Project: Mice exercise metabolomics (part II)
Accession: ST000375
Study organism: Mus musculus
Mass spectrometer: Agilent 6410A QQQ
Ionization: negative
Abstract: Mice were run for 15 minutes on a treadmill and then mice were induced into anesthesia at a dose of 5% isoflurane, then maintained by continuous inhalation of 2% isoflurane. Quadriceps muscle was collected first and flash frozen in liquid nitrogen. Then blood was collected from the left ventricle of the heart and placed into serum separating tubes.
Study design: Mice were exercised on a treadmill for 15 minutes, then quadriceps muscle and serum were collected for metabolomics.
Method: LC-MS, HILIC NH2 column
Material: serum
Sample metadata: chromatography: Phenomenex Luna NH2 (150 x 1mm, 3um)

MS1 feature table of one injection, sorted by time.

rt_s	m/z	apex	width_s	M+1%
458	427.263	1.1e3	11	-
458	276.053	1.0e3	44	-
459	544.967	8.6e2	82	-
459	276.933	8.1e2	26	-
459	1041.041	7.4e2	44	-
459	277.052	7.4e2	14	-
460	391.287	2.1e3	11	23
460	261.133	1.0e3	27	-
461	314.907	1.0e3	45	-
461	262.066	9.2e2	8	-
461	195.039	8.0e2	7	-
462	235.183	1.0e3	26	-
463	347.098	7.7e2	8	-
464	227.203	1.6e3	54	-
464	365.033	8.8e2	20	-
465	280.983	1.1e3	8	-
465	330.972	7.9e2	8	-
466	330.977	1.0e3	28	-
466	332.920	7.7e2	12	-
467	250.041	1.1e3	18	-
468	263.055	2.1e3	53	-
471	330.082	1.3e3	48	-
471	199.808	1.2e3	20	-
471	487.296	1.0e3	51	-
472	173.959	9.1e2	40	-
472	192.071	8.5e2	30	-
472	327.020	7.8e2	12	-
473	288.069	8.6e2	40	-
474	339.037	1.7e3	55	-
474	121.033	1.0e3	13	-
475	177.045	1.5e3	14	-
478	330.921	1.9e3	141	-
478	288.912	1.7e3	115	-
478	331.101	8.4e2	10	-
478	241.215	7.9e2	8	-
479	209.934	1.2e3	5	-
479	262.065	8.8e2	22	-
480	209.068	1.4e3	33	-
480	194.906	1.3e3	22	-
480	170.835	7.7e2	53	-
481	250.045	1.1e3	28	-
483	209.071	1.4e3	15	-
483	235.181	1.1e3	45	-
483	276.050	1.0e3	24	-
484	241.219	9.6e2	23	-
485	230.988	1.6e3	37	-
486	388.134	9.5e2	72	-
486	331.103	9.5e2	8	-
486	394.977	8.2e2	27	-
487	250.040	1.0e3	9	-
487	288.071	8.7e2	9	-
488	130.994	1.8e3	100	-
488	316.064	1.1e3	64	-
488	332.917	9.6e2	28	-
488	234.004	7.8e2	23	-
489	250.983	1.1e3	61	-
489	276.055	9.9e2	11	-
489	172.833	9.1e2	73	-
489	275.108	9.1e2	17	-
489	161.842	8.9e2	67	-
489	444.978	7.4e2	19	-
490	195.033	1.0e3	11	-
491	341.034	8.4e2	39	-
492	177.042	1.1e3	46	-
492	261.132	1.1e3	14	-
492	326.030	1.1e3	35	-
492	225.082	1.1e3	50	-
494	286.104	8.9e2	44	-
494	241.216	8.3e2	7	-
494	232.998	7.5e2	13	-
495	330.086	1.1e3	20	-
496	160.844	1.2e3	43	-
496	257.928	8.2e2	23	-
497	209.937	1.5e3	34	-
497	174.957	9.8e2	52	-
497	347.093	8.1e2	6	-
498	230.990	1.5e3	9	-
498	331.106	1.0e3	8	-
498	250.045	9.8e2	7	-
498	327.025	8.6e2	9	-
499	160.842	1.1e3	47	-
499	365.032	8.2e2	23	-
500	288.069	9.7e2	29	-
501	330.977	1.0e3	30	-
501	265.151	8.4e2	16	-
502	194.908	1.5e3	38	-
502	233.925	1.2e3	58	-
503	134.896	2.2e3	137	-
503	380.977	9.6e2	27	-
504	331.101	1.1e3	11	-
504	487.300	1.0e3	7	-
504	211.063	9.4e2	21	-
504	444.974	7.9e2	21	-
504	314.908	7.6e2	17	-
505	195.036	8.3e2	10	-
506	345.089	1.9e3	7	-
509	192.070	9.0e2	24	-
509	336.897	8.9e2	14	-
509	172.831	8.7e2	16	-
510	136.892	9.5e2	91	-
